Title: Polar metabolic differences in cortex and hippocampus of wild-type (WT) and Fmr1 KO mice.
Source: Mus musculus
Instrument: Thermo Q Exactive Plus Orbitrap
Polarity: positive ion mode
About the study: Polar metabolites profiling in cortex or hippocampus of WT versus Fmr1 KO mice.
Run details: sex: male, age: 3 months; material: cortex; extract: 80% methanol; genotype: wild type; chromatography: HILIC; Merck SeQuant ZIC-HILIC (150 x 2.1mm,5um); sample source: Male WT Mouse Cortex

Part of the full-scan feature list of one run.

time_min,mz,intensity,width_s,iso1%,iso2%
4.95,158.081,7.4e5,36,9,-
4.98,180.032,2.0e6,20,7,4
5.02,104.107,4.6e6,6,-,-
5.02,159.028,2.7e6,9,-,-
5.02,215.154,1.9e6,6,16,-
5.02,155.154,1.9e6,7,-,-
5.02,104.071,1.7e6,45,-,-
5.02,111.092,1.4e6,7,-,-
5.02,139.123,1.1e6,23,-,-
5.05,171.149,5.1e6,9,-,-
5.05,144.982,4.3e6,6,-,-
5.05,112.051,1.9e6,12,-,-
5.05,146.980,1.9e6,6,-,-
5.07,74.097,3.8e6,23,-,-
5.10,137.046,1.0e8,12,6,-
5.10,88.076,5.1e6,14,5,-
5.10,123.055,4.1e6,27,-,-
5.10,171.113,2.3e6,159,-,-
5.10,113.108,2.3e6,4,9,-
5.10,138.043,1.3e6,12,-,-
5.10,100.112,9.8e5,92,-,-
5.10,130.159,9.3e5,20,-,-
5.12,144.102,2.4e6,12,-,-
5.12,98.985,1.1e6,78,-,-
5.14,112.051,2.5e6,19,-,-
5.14,86.097,2.5e6,12,-,-
5.14,137.041,8.0e5,19,-,-
5.17,144.982,1.6e6,6,-,-
5.17,182.104,1.4e6,20,9,-
5.17,111.092,1.4e6,10,-,-
5.17,104.107,7.5e5,10,-,-
5.17,137.051,7.4e5,19,-,-
5.17,146.980,7.2e5,6,-,-
5.17,137.042,6.8e5,13,-,-
5.19,159.028,4.9e6,10,6,-
5.19,175.002,1.2e6,24,6,8
5.19,137.050,6.4e5,22,-,-
5.22,262.165,3.1e6,33,13,-
5.22,148.097,7.8e5,20,9,-
5.24,155.154,1.7e6,10,11,-
5.24,215.154,1.2e6,6,-,-
5.24,295.066,9.0e5,17,9,-
5.24,268.140,6.5e5,16,-,-
5.26,159.028,5.1e6,7,-,-
5.26,144.102,3.8e6,21,9,-
5.26,86.097,3.6e6,9,7,-
5.29,132.102,7.7e6,23,7,1
5.36,85.029,1.2e6,11,-,-
5.41,74.097,4.5e6,30,-,-
5.41,157.079,2.7e6,6,5,-
5.41,185.111,7.3e5,7,-,-
5.43,204.131,8.8e5,29,-,-
5.46,427.108,6.0e5,14,13,-
5.48,204.133,1.1e6,32,-,-
5.48,111.092,9.7e5,19,-,-
5.53,88.076,2.8e6,7,-,-
5.53,145.049,6.4e5,16,6,-
5.55,204.123,1.7e8,32,10,1
5.55,171.149,4.4e6,39,-,-
5.57,150.058,2.0e6,7,-,-
5.57,85.029,1.5e6,11,-,-
5.60,98.985,1.0e6,12,-,-
5.62,114.066,1.7e6,7,-,-
5.62,144.982,1.1e6,6,-,-
5.67,162.076,2.7e6,39,7,-
5.67,104.071,9.7e5,22,-,-
5.67,114.092,6.3e5,7,-,-
5.69,86.097,3.6e6,24,-,-
5.69,84.045,1.0e6,14,-,-
5.72,114.066,1.7e6,19,-,-
5.72,219.097,7.8e5,16,14,-
5.72,537.168,7.1e5,19,33,-
5.72,198.087,5.9e5,19,-,-
5.74,150.058,1.3e7,7,-,-
5.74,144.982,6.2e5,6,-,-
5.77,138.043,1.5e6,20,5,-
5.77,98.985,1.0e6,6,-,-
5.79,137.046,9.5e7,22,6,-
5.79,269.088,1.0e7,20,11,1
5.79,559.150,5.4e6,23,22,5
5.79,239.106,1.2e6,17,12,-
5.81,291.070,7.6e6,32,12,-
5.81,307.044,5.0e6,32,12,-
5.81,575.124,8.1e5,23,29,-
5.84,118.086,6.4e7,22,5,-
5.84,248.149,2.5e6,23,12,-
5.86,104.053,2.5e6,17,-,-
5.86,141.066,1.2e6,20,7,-
5.89,150.058,2.0e7,10,5,5
5.89,212.095,1.6e7,91,7,5
5.89,133.032,7.8e6,17,6,4
5.89,123.055,2.4e6,146,7,-
5.89,473.178,6.1e5,14,21,-
5.96,188.071,8.0e6,19,12,-
5.96,205.097,4.3e6,17,11,-
5.98,84.045,1.5e6,16,-,-
6.03,189.087,7.4e6,26,7,1
6.03,130.050,5.3e6,29,-,-
6.03,172.060,1.7e6,25,11,-
6.03,104.107,1.6e6,6,-,-
6.03,211.069,9.7e5,22,8,-
6.05,201.087,2.0e6,25,10,-
6.05,114.092,6.3e5,133,-,-
6.08,138.055,2.4e7,20,8,-
6.13,204.123,2.0e7,6,10,-
6.13,88.076,3.5e6,51,-,-
6.13,113.108,2.7e6,163,-,-
6.13,224.128,2.4e6,143,13,-
6.13,268.104,1.8e6,6,9,-
6.13,245.161,1.1e6,26,-,-
6.13,130.159,1.1e6,98,-,-
6.13,416.373,8.5e5,7,26,-
6.15,215.154,6.0e5,7,12,-
6.18,144.982,8.7e5,7,-,-
6.20,282.119,3.5e6,19,12,-
6.25,266.075,1.3e6,28,-,-
6.27,112.051,1.9e7,20,4,1
6.27,487.178,6.2e6,16,21,4
6.27,244.093,5.2e6,19,10,-
6.30,113.000,1.6e6,20,-,-
6.30,187.037,7.3e5,22,-,-
6.37,157.061,2.4e6,20,7,-
6.37,114.066,2.0e6,78,-,-
6.37,224.113,1.4e6,26,9,-
6.39,130.086,2.5e6,9,-,-
6.39,203.139,5.9e5,43,13,-
6.42,148.097,1.0e6,20,9,-
6.44,104.071,3.4e6,25,5,-
6.49,204.087,9.9e5,35,8,-
6.51,244.079,1.5e6,22,8,-
6.51,84.081,8.2e5,20,-,-
6.54,130.086,3.7e6,15,6,-
6.54,144.982,7.1e5,6,-,-
6.56,118.086,1.6e7,30,-,-
6.56,170.092,3.7e6,39,8,-
6.59,72.081,5.2e6,19,5,-
6.59,124.087,7.1e5,25,-,-
6.64,166.072,1.6e6,22,7,-
6.73,204.123,2.4e6,6,-,-
6.73,137.046,1.5e6,6,-,-
6.76,189.073,8.5e5,20,-,-
6.78,284.099,3.0e6,19,10,-
6.80,198.089,7.3e6,22,8,-
6.80,74.097,6.1e6,87,-,-
6.80,241.155,5.7e6,22,11,-
6.80,152.057,5.5e6,22,6,-
6.80,171.149,4.5e6,136,-,-
6.80,157.079,4.0e6,6,7,-
6.80,111.092,2.4e6,13,6,-
6.80,155.154,2.3e6,6,-,-
6.80,158.096,2.2e6,6,9,31
6.80,144.982,2.1e6,6,-,-
6.80,215.154,1.6e6,7,-,-
6.80,139.123,1.4e6,136,-,-
6.80,185.111,1.3e6,6,-,-
6.80,86.097,1.3e6,6,-,-
6.80,104.107,1.2e6,6,-,-
6.83,306.081,3.1e6,22,10,-
6.83,322.055,2.0e6,22,11,7
6.83,116.066,7.0e5,12,-,-
6.85,70.066,5.6e6,19,8,-
6.85,146.165,8.9e5,78,-,-
6.88,116.071,8.8e7,20,6,-
6.90,231.170,2.7e6,23,13,-
6.92,119.049,8.6e5,9,-,-
6.97,136.076,3.9e6,17,8,-
6.97,123.044,1.6e6,17,-,-
6.97,234.077,1.1e6,72,-,-
7.00,182.081,8.8e6,17,11,-
7.00,165.054,3.0e6,19,10,-
7.00,91.055,1.0e6,22,-,-
7.02,143.082,1.4e6,19,11,-
7.02,147.044,9.0e5,17,14,-
7.04,157.080,2.0e6,6,-,-
7.04,229.155,2.0e6,23,13,-
7.04,144.982,1.2e6,6,-,-
7.04,215.154,1.2e6,6,-,-
7.04,119.049,1.0e6,10,10,-
7.04,161.092,9.2e5,17,-,-
7.04,185.111,8.3e5,16,-,-
7.04,250.051,7.5e5,69,-,-
7.07,190.144,7.7e5,23,-,-
7.07,175.058,6.2e5,16,-,-
7.09,162.102,8.6e5,19,-,-
7.12,146.081,2.6e6,16,10,-
7.14,147.121,4.3e6,13,4,-
7.16,162.112,3.6e8,17,8,-
7.16,385.128,1.6e6,19,23,-
7.16,102.092,1.2e6,22,-,-
7.19,160.133,7.9e6,22,9,10
7.19,88.076,2.6e6,6,-,-
7.21,162.106,2.4e6,20,-,-
7.24,164.116,2.1e6,20,11,-
7.24,163.110,1.4e6,20,-,-
7.24,162.122,1.1e6,16,-,-
7.24,87.045,9.3e5,43,-,-
7.24,122.081,6.0e5,45,-,-
7.26,146.118,5.3e7,17,0,-
7.26,147.121,4.1e6,13,4,-
7.26,162.107,2.6e6,9,-,-
7.26,162.091,6.5e5,13,-,-
7.26,164.119,6.0e5,20,-,-
7.28,175.108,3.5e6,17,9,-
7.36,88.076,3.0e6,36,-,-
7.36,166.053,8.3e5,14,-,-
7.40,276.144,1.6e6,17,14,-
7.43,574.094,1.6e6,22,21,5
7.50,247.058,1.3e6,16,8,-
7.52,104.071,1.6e6,62,-,-
7.52,259.092,6.2e5,16,12,-
7.55,74.097,3.5e6,45,-,-
7.55,241.129,2.7e6,15,11,-
7.55,201.016,2.4e6,19,-,-
7.55,98.985,1.8e6,48,-,-
7.55,222.998,8.2e5,19,-,-
7.57,118.086,7.7e6,27,-,-
7.57,277.089,6.8e5,17,11,-
7.62,149.023,1.0e6,50,-,-
7.62,248.113,6.8e5,17,10,-
7.65,205.068,1.3e6,14,8,-
7.72,380.112,5.0e6,19,13,3
7.74,191.103,2.8e6,16,8,-
7.79,666.132,4.9e6,17,24,6
7.79,336.087,2.1e6,11,12,-
7.79,280.092,1.4e6,17,-,-
7.79,174.087,1.1e6,14,-,-
7.79,768.121,7.0e5,30,-,-
7.81,310.113,2.8e6,14,14,-
7.81,332.095,1.0e6,16,14,-
7.81,333.569,9.7e5,17,34,-
7.81,258.151,6.1e5,19,-,-
7.84,133.074,3.0e6,4,-,-
7.84,274.092,2.9e6,16,17,-
7.84,292.102,1.9e6,14,15,-
7.84,362.083,1.8e6,17,14,-
7.84,125.000,6.1e5,17,-,-
7.86,104.107,9.5e6,10,6,-
7.86,184.073,1.5e6,20,-,-
7.86,255.145,1.3e6,17,14,-
7.89,258.110,3.2e8,19,9,1
7.89,102.055,1.3e6,14,-,-
7.89,515.212,1.2e6,17,21,-
7.91,132.071,6.2e6,13,-,-
7.91,120.066,4.8e6,14,5,-
7.91,259.107,1.2e6,17,-,-
7.91,74.061,1.1e6,16,-,-
7.91,284.106,1.1e6,23,-,-
7.93,104.107,9.7e6,13,6,-
7.93,156.077,2.6e6,17,-,-
7.93,110.072,1.0e6,17,-,-
7.96,114.066,9.5e6,9,-,-
7.96,132.060,2.1e6,9,-,-
7.96,258.121,1.5e6,16,-,-
7.96,343.164,9.3e5,16,-,-
7.96,332.561,8.4e5,21,-,-
7.98,348.070,4.6e7,28,10,2
7.98,133.074,1.5e7,9,-,-
7.98,132.072,1.0e7,10,-,-
7.98,136.062,2.5e6,18,-,-
8.03,90.055,3.4e7,10,-,-
8.03,389.179,5.0e6,17,15,-
8.03,132.065,2.0e6,36,-,-
8.03,695.131,7.6e5,20,-,-
8.05,479.140,2.6e6,24,18,-
8.08,664.116,3.2e6,31,31,-
8.08,132.049,1.2e6,17,-,-
8.10,132.091,3.3e6,17,-,-
8.10,132.127,1.7e6,14,-,-
8.10,91.059,1.5e6,28,-,-
8.12,132.085,3.2e6,28,-,-
8.12,132.067,3.0e6,13,-,-
8.15,132.073,1.3e7,24,-,-
8.15,154.059,7.3e5,11,-,-
8.17,132.063,2.5e6,10,-,-
8.17,132.028,1.9e6,18,-,-
8.17,132.066,1.7e6,33,-,-
8.17,134.083,1.6e6,28,-,-
8.19,90.055,4.2e7,21,-,-
8.19,147.076,8.8e6,6,-,-
8.19,132.093,3.9e6,14,-,-
8.19,132.087,2.8e6,11,-,-
8.19,264.143,7.6e5,20,-,-
8.22,263.146,2.7e7,18,9,-
8.22,133.074,2.0e7,23,-,-
8.22,87.056,8.8e5,30,-,-
8.22,525.284,6.7e5,9,-,-
8.24,132.077,1.8e9,30,0,-
8.24,133.080,8.3e7,30,10,1
8.24,114.066,1.9e7,18,5,-
8.29,132.072,1.7e7,26,-,-
8.29,132.081,1.4e7,18,-,-
8.29,132.084,6.6e6,26,-,-
8.29,132.092,3.6e6,7,-,-
8.29,115.051,9.7e5,30,-,-
8.31,114.067,1.4e7,10,-,-
8.36,147.076,1.2e8,7,-,-
8.36,84.045,3.7e7,8,-,-
8.38,128.018,2.9e6,6,-,-
8.38,217.129,1.4e6,23,-,-
8.38,130.045,8.7e5,8,-,-
8.41,129.066,8.7e6,14,6,-
8.41,132.093,2.5e6,6,-,-
8.41,132.127,1.1e6,6,-,-
8.41,157.080,5.9e5,8,-,-
8.43,83.061,1.3e6,17,-,-
8.45,84.045,4.1e7,8,5,-
8.45,114.066,7.8e6,17,-,-
8.45,261.144,1.6e6,21,18,-
8.45,148.073,1.5e6,17,-,-
8.48,147.076,1.8e8,13,6,1
8.48,130.050,1.8e8,16,0,1
8.48,131.053,9.8e6,13,9,12
8.48,101.071,4.2e6,13,6,-
8.48,86.061,3.4e6,6,-,-
8.50,84.045,4.3e7,11,5,-
8.50,146.092,6.0e6,16,11,-
8.50,74.097,2.7e6,11,-,-
8.50,522.120,8.3e5,14,-,-
8.50,110.027,6.9e5,16,-,-
8.52,126.022,1.5e8,17,0,5
8.52,104.071,3.4e7,6,-,-
8.52,87.045,1.4e7,6,-,-
8.52,251.036,9.0e6,13,4,12
8.52,127.025,3.6e6,14,-,-
8.52,108.012,3.1e6,17,-,-
8.52,501.066,2.7e6,10,12,17
8.52,127.022,1.5e6,14,-,-
8.52,626.080,1.4e6,11,14,23
8.52,376.051,1.1e6,13,-,-
8.55,102.055,1.6e6,13,-,-
8.55,190.071,1.2e6,17,-,-
8.57,101.071,3.3e6,10,-,-
8.59,134.045,2.7e6,6,-,-
8.59,127.019,6.4e5,14,-,-
8.62,86.061,2.7e7,4,-,-
8.64,104.071,1.0e8,6,-,-
8.64,176.055,8.4e6,6,-,-
8.64,158.045,4.0e6,6,-,-
8.64,88.040,1.9e6,6,-,-
8.64,184.065,9.8e5,11,-,-
8.67,102.055,3.7e6,7,-,-
8.69,179.049,1.6e6,27,7,-
8.71,308.091,5.8e7,25,11,4
8.71,87.045,5.5e7,10,4,-
8.71,227.114,5.9e6,21,12,-
8.74,176.055,1.6e7,6,-,-
8.74,134.045,1.2e7,8,-,-
8.74,158.045,8.0e6,6,-,-
8.74,104.074,1.0e6,20,-,-
8.76,86.061,4.8e7,23,4,-
8.76,148.053,6.5e5,28,-,-
8.78,104.071,1.4e8,8,5,1
8.78,250.093,7.7e5,17,-,-
8.78,105.068,6.9e5,18,-,-
8.81,87.045,5.8e7,13,5,-
8.81,399.144,8.5e6,18,17,5
8.81,184.065,1.8e6,18,-,-
8.81,116.034,1.5e6,11,-,-
8.81,80.050,8.8e5,23,-,-
8.81,233.059,6.9e5,25,-,-
8.85,216.063,4.3e6,20,7,-
8.85,106.050,1.3e6,17,-,-
8.85,104.075,9.8e5,10,-,-
8.88,84.045,2.6e7,4,-,-
8.88,88.040,5.5e6,13,-,-
8.88,74.097,2.6e6,6,-,-
8.88,330.073,1.0e6,18,-,-
8.90,367.139,3.5e6,13,10,-
8.90,125.000,1.5e6,25,-,-
8.90,148.065,8.2e5,21,-,-
8.90,198.053,6.4e5,21,-,-
8.92,184.073,2.7e8,25,5,1
8.92,178.123,1.8e6,27,16,-
8.95,158.045,1.4e7,17,6,-
8.95,262.051,4.5e6,28,-,-
8.95,106.050,2.0e6,13,-,-
8.95,86.097,1.2e6,24,-,-
8.95,185.071,1.0e6,23,-,-
8.97,176.055,2.5e7,16,-,-
8.97,102.055,1.1e7,23,5,-
8.97,110.072,5.8e6,10,-,-
8.97,184.067,1.7e6,14,-,-
8.97,206.055,7.5e5,17,-,-
8.99,148.060,1.5e8,24,6,1
8.99,84.045,3.2e7,16,5,-
8.99,131.053,3.2e6,13,4,-
9.02,74.097,2.7e6,8,-,-
9.02,198.037,1.6e6,20,11,-
9.02,149.058,6.4e5,21,-,-
9.04,116.034,3.1e6,24,4,-
9.04,177.059,1.6e6,25,-,-
9.04,148.056,1.0e6,20,-,-
9.06,134.045,2.7e7,28,5,1
9.06,241.129,1.3e7,18,11,-
9.06,110.072,7.9e6,13,6,-
9.06,88.040,7.4e6,18,3,-
9.06,118.061,4.3e6,17,5,-
9.06,223.119,2.1e6,17,12,-
9.06,224.103,6.4e5,17,-,-
9.06,83.061,6.3e5,20,-,-
